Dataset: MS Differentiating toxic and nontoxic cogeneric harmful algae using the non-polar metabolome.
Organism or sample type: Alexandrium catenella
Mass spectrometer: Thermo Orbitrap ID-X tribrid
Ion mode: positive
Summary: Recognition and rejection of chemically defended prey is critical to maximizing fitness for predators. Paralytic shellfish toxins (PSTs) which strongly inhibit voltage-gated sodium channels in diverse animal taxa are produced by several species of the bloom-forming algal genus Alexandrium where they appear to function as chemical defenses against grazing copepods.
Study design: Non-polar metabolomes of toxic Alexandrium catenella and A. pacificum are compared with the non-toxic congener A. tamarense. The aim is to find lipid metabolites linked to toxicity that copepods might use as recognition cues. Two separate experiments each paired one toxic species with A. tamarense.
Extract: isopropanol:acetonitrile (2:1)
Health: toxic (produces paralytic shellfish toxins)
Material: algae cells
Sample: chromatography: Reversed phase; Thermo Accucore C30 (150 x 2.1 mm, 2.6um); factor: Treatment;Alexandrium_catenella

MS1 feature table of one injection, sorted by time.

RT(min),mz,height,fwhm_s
0.79,270.191,8.2e5,3
0.79,328.233,7.5e5,4
0.79,511.252,6.9e5,2
0.79,241.079,5.7e5,3
0.79,205.066,5.7e5,2
0.79,905.680,5.5e5,4
0.79,279.170,5.0e5,3
0.79,452.296,4.9e5,3
0.79,886.558,4.4e5,4
0.79,606.406,4.3e5,4
0.79,340.259,4.2e5,4
0.79,335.147,4.1e5,2
0.79,599.304,3.8e5,2
0.79,555.278,3.8e5,2
0.79,359.241,3.7e5,2
0.80,216.123,3.6e6,3
0.80,386.275,2.9e6,3
0.80,342.249,2.1e6,3
0.80,430.301,1.4e6,4
0.80,242.139,1.0e6,3
0.80,416.285,7.2e5,4
0.80,298.222,6.2e5,3
0.80,518.353,5.5e5,4
0.80,460.312,5.5e5,4
0.80,400.233,4.9e5,4
0.80,724.570,4.4e5,4
0.80,173.449,4.2e5,4
0.81,474.327,1.0e6,4
0.81,372.259,9.2e5,5
0.81,696.538,3.7e5,4
0.82,171.044,1.7e6,4
0.82,256.154,6.0e5,3
0.82,314.160,4.3e5,3
0.82,230.139,4.2e5,4
0.83,1796.585,3.9e5,5
0.85,256.129,4.4e5,3
0.85,356.243,4.2e5,3
0.85,284.161,1.3e6,4
0.85,239.103,9.1e5,4
0.85,207.076,6.8e5,4
0.85,344.207,6.7e5,4
0.85,251.185,4.1e5,4
0.86,432.224,1.1e6,4
0.86,387.166,1.0e6,4
0.86,488.286,3.7e5,4
0.90,171.149,1.5e6,3
0.90,345.272,7.5e5,3
0.91,343.259,3.7e5,3
0.92,376.233,4.5e5,4
0.92,396.238,4.3e5,5
0.93,550.387,4.8e5,4
0.93,273.160,4.0e5,3
0.93,432.259,3.7e5,4
0.94,528.374,7.1e5,3
0.94,994.688,3.8e5,4
0.95,862.610,1.7e6,4
0.95,906.636,1.3e6,4
0.95,950.662,9.3e5,4
0.95,506.361,8.2e5,4
0.95,484.348,7.5e5,4
0.95,462.335,5.6e5,3
0.95,451.165,4.9e5,5
0.96,774.558,2.2e6,4
0.96,818.584,2.0e6,4
0.96,730.531,1.8e6,4
0.96,686.505,1.2e6,4
0.96,642.479,6.3e5,4
0.96,598.453,3.7e5,4
0.97,1569.075,8.8e5,3
0.97,1552.049,6.3e5,3
0.98,588.374,2.0e6,3
0.98,228.196,4.6e5,4
0.98,273.123,4.5e5,3
0.98,328.212,3.9e5,5
0.98,283.154,3.8e5,3
1.01,343.188,4.7e5,3
1.01,552.353,3.8e5,4
1.02,199.181,4.8e5,3
1.08,393.286,3.8e6,3
1.08,421.317,3.2e6,3
1.08,376.259,2.6e6,3
1.09,269.295,1.9e6,3
1.09,273.160,4.2e5,3
1.10,710.426,4.7e5,4
1.10,682.395,4.4e5,4
1.11,514.358,4.2e5,3
1.12,470.332,4.0e5,3
1.13,702.494,9.5e5,3
1.14,516.332,1.7e6,4
1.14,459.249,9.8e5,4
1.14,486.266,8.9e5,4
1.14,442.259,7.2e5,4
1.15,503.312,1.6e6,4
1.15,437.193,1.3e6,4
1.15,488.301,7.3e5,4
1.15,397.201,5.0e5,4
1.17,244.264,5.5e5,3
1.18,662.463,6.0e5,4
1.19,432.251,2.9e6,4
1.19,387.193,1.5e6,3
1.19,474.298,7.4e5,3
1.19,802.589,5.7e5,6
1.19,488.314,5.4e5,4
1.21,332.316,4.8e5,4
1.21,846.615,5.8e5,6
1.21,890.641,4.8e5,5
1.21,758.563,4.6e5,5
1.21,578.369,4.5e5,7
1.22,958.552,5.5e5,8
1.22,718.401,4.8e5,4
1.22,217.159,4.6e5,3
1.23,695.325,9.4e5,3
1.24,508.327,3.3e6,4
1.24,244.264,6.0e5,4
1.24,1069.716,4.5e5,4
1.26,724.442,5.0e5,6
1.27,361.342,1.1e6,4
1.27,316.285,7.0e5,3
1.27,298.274,5.3e5,4
1.27,528.374,3.9e5,3
1.27,338.267,3.8e5,3
1.27,271.144,3.7e5,4
1.30,372.274,5.9e5,7
1.30,358.259,4.3e5,3
1.32,492.353,8.5e5,3
1.33,697.341,1.4e6,3
1.33,720.417,5.7e5,4
1.34,958.552,9.7e5,3
1.34,304.300,8.0e5,3
1.34,510.343,6.7e5,3
1.40,297.326,1.5e6,3
1.41,492.353,4.0e6,4
1.42,493.280,7.3e5,5
1.43,1043.555,9.3e5,3
1.43,257.190,8.4e5,3
1.44,556.348,4.2e6,3
1.44,349.237,2.8e6,3
1.44,511.290,7.0e5,3
1.45,692.416,2.9e6,4
1.45,664.385,9.1e5,4
1.45,1053.722,8.7e5,4
1.45,629.347,6.1e5,4
1.46,637.229,6.8e5,4
1.47,542.390,4.3e5,3
1.48,498.364,4.1e5,3
1.50,718.401,2.0e6,3
1.50,506.369,9.4e5,4
1.52,536.358,2.0e6,4
1.52,724.442,5.1e5,9
1.52,398.326,4.2e5,3
1.53,388.212,7.9e5,3
1.53,752.473,7.2e5,4
1.54,530.332,3.0e6,4
1.54,535.288,1.0e6,3
1.54,351.253,7.3e5,4
1.54,558.364,5.3e5,3
1.55,512.358,7.0e5,4
1.55,354.277,6.2e5,3
1.55,368.292,3.7e5,3
1.56,267.172,1.9e6,3
1.57,923.677,8.1e5,3
1.58,484.324,4.1e6,3
1.58,646.326,8.6e5,3
1.58,945.659,6.7e5,2
1.58,562.358,4.4e5,3
1.59,476.358,1.4e6,3
1.59,332.331,7.2e5,3
1.60,316.321,3.4e6,3
1.61,692.416,9.5e5,5
1.62,584.356,7.9e5,3
1.62,546.364,6.2e5,6
1.63,1053.722,1.1e6,4
1.64,428.337,1.8e6,3
1.64,708.411,1.1e6,2
1.64,442.353,9.1e5,3
1.64,309.206,7.4e5,3
1.64,680.379,5.9e5,3
1.64,337.237,5.7e5,3
1.64,341.232,5.4e5,3
1.64,277.180,3.9e5,3
1.65,500.371,4.3e6,3
1.65,444.308,2.7e6,3
1.66,796.542,7.3e5,3
1.66,421.233,7.3e5,3
1.66,840.568,5.0e5,3
1.67,752.516,9.0e5,3
1.68,301.141,1.9e6,3
1.68,205.086,1.8e6,4
1.68,708.489,1.1e6,3
1.68,324.217,5.7e5,3
1.68,150.027,5.3e5,3
1.69,664.463,1.2e6,3
1.69,354.984,5.3e5,3
1.69,704.516,5.2e5,4
1.70,660.489,1.1e6,3
1.70,620.437,9.9e5,4
1.71,616.463,2.0e6,4
1.71,576.410,8.5e5,4
1.71,1123.740,2.4e6,3
1.71,332.331,2.4e6,3
